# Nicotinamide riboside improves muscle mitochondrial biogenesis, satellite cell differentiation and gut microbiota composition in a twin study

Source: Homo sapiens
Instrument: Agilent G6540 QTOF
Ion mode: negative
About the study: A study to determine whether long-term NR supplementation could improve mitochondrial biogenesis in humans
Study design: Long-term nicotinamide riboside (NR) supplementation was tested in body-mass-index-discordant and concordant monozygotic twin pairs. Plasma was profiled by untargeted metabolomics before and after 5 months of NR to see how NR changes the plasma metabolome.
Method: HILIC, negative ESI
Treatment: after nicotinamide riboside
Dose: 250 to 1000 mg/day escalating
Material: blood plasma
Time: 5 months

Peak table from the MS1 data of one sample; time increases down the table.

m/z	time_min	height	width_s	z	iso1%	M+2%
597.001	5.24	9.6e2	24	-	-	-
570.996	5.24	9.3e2	12	-	-	-
455.000	5.24	9.2e2	11	-	-	-
514.993	5.24	9.0e2	6	-	-	-
759.005	5.24	8.5e2	17	-	-	-
463.002	5.24	8.4e2	6	-	-	-
168.990	5.24	8.2e2	20	-	-	-
274.994	5.25	1.2e3	12	-	-	-
554.999	5.25	1.2e3	50	-	-	-
440.995	5.25	1.2e3	20	-	-	-
300.993	5.25	1.1e3	22	-	-	-
482.998	5.25	1.1e3	21	-	-	-
452.015	5.25	1.0e3	2	-	-	-
490.996	5.25	9.8e2	18	-	-	-
446.999	5.25	8.5e2	7	-	-	-
218.034	5.25	8.5e2	15	-	-	-
631.001	5.25	8.5e2	14	-	-	-
396.995	5.25	8.2e2	8	-	-	-
388.999	5.26	1.2e3	17	-	-	-
522.998	5.26	1.1e3	26	-	-	-
398.999	5.26	1.1e3	15	-	-	-
575.003	5.26	8.8e2	6	-	-	-
624.997	5.26	8.7e2	34	-	-	-
650.997	5.26	8.2e2	10	-	-	-
754.998	5.26	8.1e2	13	-	-	-
94.995	5.28	1.3e3	13	-	-	-
374.991	5.28	1.3e3	41	-	-	-
460.999	5.28	9.4e2	17	-	-	-
302.993	5.28	9.3e2	15	-	-	-
677.002	5.28	8.7e2	18	-	-	-
598.995	5.28	8.7e2	13	-	-	-
761.006	5.28	8.7e2	23	-	-	-
610.997	5.28	8.6e2	29	-	-	-
478.998	5.28	8.2e2	6	-	-	-
336.992	5.29	1.1e3	8	-	-	-
452.993	5.29	1.1e3	16	-	-	-
434.998	5.29	1.1e3	20	-	-	-
466.991	5.29	9.7e2	9	-	-	-
291.001	5.29	9.6e2	14	-	-	-
436.992	5.29	9.5e2	12	-	-	-
